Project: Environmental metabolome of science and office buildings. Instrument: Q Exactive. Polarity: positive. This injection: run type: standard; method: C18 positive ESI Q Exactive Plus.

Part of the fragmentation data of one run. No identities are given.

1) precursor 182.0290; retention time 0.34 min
strong (>30%): 113.9638 159.0129
medium (5-30%): 72.9376 116.9662 130.9818 131.9740 141.9584 144.9972 156.9973 159.9690

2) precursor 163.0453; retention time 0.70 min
strong (>30%): 139.9820
medium (5-30%): 80.9455 98.9558 116.9663 140.0296 140.9819 163.0465

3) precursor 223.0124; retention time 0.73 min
strong (>30%): 176.9805 199.9964 200.9721
medium (5-30%): 58.0658 119.0492 155.9745 156.9824 177.9564 181.9854 194.9910

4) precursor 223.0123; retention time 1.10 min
strong (>30%): 176.9804 199.9963
medium (5-30%): 58.0658 119.0492 155.9745 156.9824 177.9562 178.1226 181.9859 200.9719

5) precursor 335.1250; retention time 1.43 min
strong (>30%): 335.1248
medium (5-30%): 312.9100

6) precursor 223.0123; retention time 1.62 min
strong (>30%): 176.9804 199.9964
medium (5-30%): 58.0658 119.0492 155.9745 177.9561 178.1225 181.9855 194.9912 200.9721

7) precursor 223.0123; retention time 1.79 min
strong (>30%): 176.9804 199.9964
medium (5-30%): 58.0658 119.0492 155.9747 156.9825 177.9564 178.1221 181.9857 200.9720

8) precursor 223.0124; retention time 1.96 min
strong (>30%): 176.9804 199.9964
medium (5-30%): 58.0658 119.0493 155.9745 177.9563 178.1224 181.9855 194.9912 200.9721

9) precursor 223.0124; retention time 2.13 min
strong (>30%): 176.9805 199.9965
medium (5-30%): 58.0659 119.0493 155.9746 177.9565 178.1225 181.9858 194.9910 200.9722

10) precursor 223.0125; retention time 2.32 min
strong (>30%): 176.9805 199.9965
medium (5-30%): 58.0658 119.0493 155.9746 177.9564 178.1222 181.9856 194.9913 200.9723

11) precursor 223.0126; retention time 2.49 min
strong (>30%): 176.9805 199.9965
medium (5-30%): 58.0659 119.0494 155.9746 177.9563 178.1227 181.9857 194.9913 200.9723

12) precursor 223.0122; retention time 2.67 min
strong (>30%): 176.9804 199.9964
medium (5-30%): 58.0658 119.0491 155.9745 158.9696 177.9561 181.9857 194.9908 200.9720

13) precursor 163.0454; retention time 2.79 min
strong (>30%): 139.9820
medium (5-30%): 80.9455 116.9663 140.0296 140.9818 163.0462
weak (<5%): 98.9558

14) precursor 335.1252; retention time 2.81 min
strong (>30%): 215.1275 335.1223
medium (5-30%): 149.0230 216.1317 289.9232 294.8963 312.8773 312.9121

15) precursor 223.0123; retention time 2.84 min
strong (>30%): 176.9803 199.9963
medium (5-30%): 119.0492 155.9745 158.9695 177.9563 178.1220 181.9856 194.9910 200.9720

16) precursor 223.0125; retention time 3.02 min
strong (>30%): 176.9805 199.9965
medium (5-30%): 58.0658 119.0492 155.9747 158.9696 177.9565 181.9858 194.9911 200.9722

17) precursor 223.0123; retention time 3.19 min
strong (>30%): 176.9804 199.9964
medium (5-30%): 58.0658 119.0492 155.9745 158.9697 177.9563 181.9857 194.9909 200.9723

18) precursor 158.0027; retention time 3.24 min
strong (>30%): 106.9921 125.0025 128.9507
medium (5-30%): 55.9351 78.9975 97.0079 112.0758 115.9641 135.9452 146.9611

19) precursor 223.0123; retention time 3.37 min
strong (>30%): 176.9803 199.9963
medium (5-30%): 58.0658 119.0491 155.9745 158.9696 177.9562 181.9856 194.9911 200.9721

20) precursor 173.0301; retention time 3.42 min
strong (>30%): 122.0193 132.0035 150.0140
medium (5-30%): 99.0035 130.9664 131.9297 148.9769 149.9402 173.0298

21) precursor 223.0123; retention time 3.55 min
strong (>30%): 176.9804 199.9963
medium (5-30%): 58.0658 155.9745 158.9697 177.9562 178.1223 181.9856 194.9910 200.9720

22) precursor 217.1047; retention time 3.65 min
strong (>30%): 194.9433 217.1045
medium (5-30%): 111.0441 155.0700 157.0259 173.0808 176.9328 176.9717 193.9473 200.1277

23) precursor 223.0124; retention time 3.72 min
strong (>30%): 176.9804 199.9964
medium (5-30%): 58.0658 119.0493 155.9745 158.9696 177.9563 181.9856 194.9911 200.9721

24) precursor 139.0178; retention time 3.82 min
strong (>30%): 56.9655 74.0969 116.9659
medium (5-30%): 80.9455 114.0890
weak (<5%): 94.0654 98.9557 115.9701 121.0394

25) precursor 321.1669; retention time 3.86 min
strong (>30%): 321.1671
medium (5-30%): 228.9139 256.9078
weak (<5%): 59.9006 84.9602 200.9185 303.1448

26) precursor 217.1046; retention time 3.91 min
strong (>30%): 194.9432 217.1045
medium (5-30%): 111.0443 155.0702 157.0257 173.0813 176.9327 176.9717 193.9472 200.1280

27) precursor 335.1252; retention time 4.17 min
strong (>30%): 61.9319 63.9481 84.9601 92.0081 312.9104

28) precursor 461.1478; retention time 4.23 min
strong (>30%): 415.1422
medium (5-30%): 341.1046
weak (<5%): 131.0015 415.1959 416.1474

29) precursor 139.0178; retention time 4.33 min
strong (>30%): 56.9655 74.0969
medium (5-30%): 114.0891 116.9661 116.9725 121.0396
weak (<5%): 80.9455 94.0654 97.0650

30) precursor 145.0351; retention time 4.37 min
strong (>30%): 122.0193
medium (5-30%): 99.0443 121.9662 140.0297 145.0351
weak (<5%): 104.0088

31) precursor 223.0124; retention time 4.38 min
strong (>30%): 176.9804 199.9964
medium (5-30%): 58.0658 119.0493 155.9745 158.9697 177.9563 181.9855 194.9910 200.9721

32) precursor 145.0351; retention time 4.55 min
strong (>30%): 122.0193
medium (5-30%): 99.0444 104.0088 121.9662 140.0296 145.0351
weak (<5%): 118.0652

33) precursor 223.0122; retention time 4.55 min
strong (>30%): 176.9804 199.9964
medium (5-30%): 58.0658 155.9744 158.9697 177.9561 181.9857 194.9911 200.9722 223.0124

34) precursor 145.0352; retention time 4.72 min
strong (>30%): 122.0193
medium (5-30%): 99.0444 104.0089 121.9662 140.0297 145.0351
weak (<5%): 84.9602

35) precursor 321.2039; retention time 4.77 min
strong (>30%): 321.2035
medium (5-30%): 257.1067
weak (<5%): 57.0708 64.8888 177.9922 299.1157 303.1975

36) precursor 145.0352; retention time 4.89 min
strong (>30%): 122.0193
medium (5-30%): 99.0444 121.9662 140.0296 145.0351
weak (<5%): 104.0088

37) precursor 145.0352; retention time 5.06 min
strong (>30%): 122.0193
medium (5-30%): 121.9662 140.0296 145.0351
weak (<5%): 99.0443 104.0088 118.0653

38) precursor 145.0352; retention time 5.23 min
strong (>30%): 122.0193
medium (5-30%): 99.0444 121.9662 140.0296 145.0351
weak (<5%): 97.0079 98.0603 98.0967 104.0087 118.0653

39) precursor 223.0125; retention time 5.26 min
strong (>30%): 149.0233 176.9804 199.9964
medium (5-30%): 58.0659 119.0492 155.9744 177.0544 177.9564 181.9858 200.9723

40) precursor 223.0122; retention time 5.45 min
strong (>30%): 176.9804 199.9964
medium (5-30%): 119.0494 149.0232 155.9745 177.9561 178.1221 181.9855 194.9913 200.9720

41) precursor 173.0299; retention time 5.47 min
strong (>30%): 122.0193 132.0035 150.0140
medium (5-30%): 86.0968 99.0036 145.0351 149.9403 173.0299

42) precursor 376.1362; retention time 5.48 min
strong (>30%): 345.0864 346.0889 376.1360
medium (5-30%): 327.0760 344.0840 360.1099 361.1125
weak (<5%): 299.0812

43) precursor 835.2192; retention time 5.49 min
strong (>30%): 395.1096
medium (5-30%): 365.0627 380.0862 396.1131

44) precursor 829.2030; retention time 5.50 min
strong (>30%): 427.0331 442.0565 445.0439 457.0800 475.0909
medium (5-30%): 428.0365 458.0836 460.0666 468.0600 498.1063

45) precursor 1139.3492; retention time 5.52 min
strong (>30%): 395.1096
medium (5-30%): 365.0627 380.0861 396.1132

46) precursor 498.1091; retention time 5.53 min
strong (>30%): 427.0331 442.0562 445.0439 457.0797
medium (5-30%): 428.0363 443.0594 460.0680 468.0601 475.0905 498.1065

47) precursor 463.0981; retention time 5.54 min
strong (>30%): 365.0624 395.1095
medium (5-30%): 380.0852 396.1162 433.0515 448.0727 463.0982

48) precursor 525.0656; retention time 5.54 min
strong (>30%): 365.0626 395.1097
medium (5-30%): 380.0865 396.1135

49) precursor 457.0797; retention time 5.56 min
strong (>30%): 427.0331 442.0568 445.0434
medium (5-30%): 428.0360 457.0788

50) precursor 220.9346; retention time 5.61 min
strong (>30%): 90.9770
medium (5-30%): 93.0701 174.9848 198.0007
weak (<5%): 57.0705 58.0657 178.1223

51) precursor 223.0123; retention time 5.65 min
strong (>30%): 176.9804 199.9964
medium (5-30%): 58.0659 149.0234 155.9745 177.9565 178.1219 181.9856 194.9911 200.9722

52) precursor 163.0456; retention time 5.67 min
strong (>30%): 139.9820 140.0297 163.0459
medium (5-30%): 80.9454 100.0245 105.0338 116.9663 122.0192 140.9819

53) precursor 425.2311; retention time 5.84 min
strong (>30%): 425.2290
medium (5-30%): 90.9770 215.0894 220.9338 288.9214
weak (<5%): 57.0702 70.9186 70.9219 241.2369

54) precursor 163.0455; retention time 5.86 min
strong (>30%): 139.9820 140.0296 163.0459
medium (5-30%): 80.9455 100.0245 105.0337 116.9662 122.0192 140.9819

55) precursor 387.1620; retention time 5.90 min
strong (>30%): 154.9318 172.9426 190.9532 323.1192 341.1302
medium (5-30%): 136.9219 195.9584 305.1078 346.1356 364.1460

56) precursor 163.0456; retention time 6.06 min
strong (>30%): 139.9821 140.0297 163.0459
medium (5-30%): 80.9455 100.0247 105.0338 113.9637 116.9663 122.0192 140.9820

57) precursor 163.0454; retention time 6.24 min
strong (>30%): 139.9820 140.0297 163.0461
medium (5-30%): 80.9455 100.0247 105.0338 116.9662 122.0192 140.9818
weak (<5%): 107.0858

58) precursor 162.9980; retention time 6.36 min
strong (>30%): 139.9820 140.0297
medium (5-30%): 80.9455 100.0247 105.0337 116.9663 122.0194 140.9819
weak (<5%): 107.0856 138.9857

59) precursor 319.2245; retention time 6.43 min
strong (>30%): 319.2222
weak (<5%): 89.0600 98.9845 184.8660

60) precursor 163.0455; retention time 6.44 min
strong (>30%): 139.9821 140.0297 163.0462
medium (5-30%): 80.9455 100.0246 105.0338 116.9663
weak (<5%): 113.9639 122.0192 140.9816

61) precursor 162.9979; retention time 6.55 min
strong (>30%): 105.0337 139.9820 140.0296
medium (5-30%): 80.9456 100.0246 107.0857 113.9639 116.9662 138.9858 145.0648

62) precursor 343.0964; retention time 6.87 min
strong (>30%): 240.2318 253.0744 271.0854 279.0536 297.0641 302.0693
medium (5-30%): 149.0484 235.0636 276.0905 320.0805

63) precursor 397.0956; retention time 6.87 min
strong (>30%): 91.0546 253.0745 279.0534 297.0643
medium (5-30%): 235.0636 271.0851 276.0909 302.0697 320.0809 397.0957

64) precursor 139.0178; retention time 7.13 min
strong (>30%): 74.0969 116.9720
medium (5-30%): 56.9655 57.9355 98.9615 114.0892 121.0395

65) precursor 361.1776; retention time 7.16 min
strong (>30%): 361.1769
medium (5-30%): 80.9486 90.9768 91.0548 116.0528 129.0185
weak (<5%): 127.9423 135.1155 185.0811 232.9480

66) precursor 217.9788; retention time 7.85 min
strong (>30%): 135.9263 153.9367 173.0801 176.9524 200.1283
medium (5-30%): 80.9480 82.9452 111.0440 155.0698 176.9709

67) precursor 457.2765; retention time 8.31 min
strong (>30%): 457.2775
medium (5-30%): 115.9641 184.8886
weak (<5%): 80.9481 90.9771 229.9433 269.9158 311.2918 339.3237 357.2744

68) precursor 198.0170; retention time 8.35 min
strong (>30%): 91.0546
medium (5-30%): 115.9641 133.9747 153.0908 156.9903 181.1011
weak (<5%): 83.0861 95.0861

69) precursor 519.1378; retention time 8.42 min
strong (>30%): 167.0553 299.0612
medium (5-30%): 73.0473 91.0578 149.0446 281.0507 283.0296 300.0620 344.9765 415.0364

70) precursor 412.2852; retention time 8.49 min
strong (>30%): 182.1174 214.1071 412.2796
medium (5-30%): 95.0861 170.1172 196.0968 213.1637 217.1952 225.1647 394.2740

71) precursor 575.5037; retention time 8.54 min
strong (>30%): 57.0705 67.0549 69.0704 71.0860 81.0703 85.1014 95.0859 109.1014 575.5000
medium (5-30%): 83.0859

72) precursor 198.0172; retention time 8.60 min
strong (>30%): 91.0546
medium (5-30%): 115.9642 153.0907 156.9902 181.1011
weak (<5%): 95.0861 106.0654 133.9748

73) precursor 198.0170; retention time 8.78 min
strong (>30%): 91.0546
medium (5-30%): 115.9641 153.0910 156.9903 181.1010
weak (<5%): 106.0656 133.9746

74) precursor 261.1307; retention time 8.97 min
strong (>30%): 261.1311
weak (<5%): 57.0706 106.0868 124.0867 138.1026 173.7868 244.0936

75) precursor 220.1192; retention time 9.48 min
strong (>30%): 110.0714 111.0918 112.0871 136.0866 137.0820 138.1023 177.1129 178.1087 179.0925 220.1169

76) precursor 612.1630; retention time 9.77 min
strong (>30%): 223.0634 225.0427 285.0101 299.0615 355.0693
medium (5-30%): 91.0576 281.0502 283.2632 297.0805 356.0705

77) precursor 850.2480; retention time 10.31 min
strong (>30%): 73.0474 91.0577 285.0091 299.0612 355.0692 359.0276
medium (5-30%): 223.0633 225.0426 371.1005 429.0876

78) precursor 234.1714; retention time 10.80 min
strong (>30%): 110.0716 111.0917 112.0873 124.0870 136.0865 150.1020 151.0973 175.0982 188.0925 234.1716

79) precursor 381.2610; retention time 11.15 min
strong (>30%): 381.2609
medium (5-30%): 171.0625
weak (<5%): 90.9768 173.0786

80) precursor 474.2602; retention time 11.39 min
strong (>30%): 474.2582
medium (5-30%): 62.9823 135.0025 173.0054 190.0837 229.0681 273.0577 430.2324 456.2492
weak (<5%): 241.0681

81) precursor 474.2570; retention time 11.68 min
strong (>30%): 474.2580
medium (5-30%): 62.9824 135.0025 190.0833 229.0681 273.0572 430.2315 456.2464
weak (<5%): 241.0679 402.2022

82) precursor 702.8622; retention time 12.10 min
strong (>30%): 90.9768 158.9636 226.9512
medium (5-30%): 64.9782 89.0605 184.0736 280.8941 294.9384 362.9254 430.9127

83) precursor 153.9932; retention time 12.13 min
strong (>30%): 71.9407 89.0023 101.0113 112.0180 112.9668
medium (5-30%): 90.0010 98.0075 113.0167 113.9637 117.9595
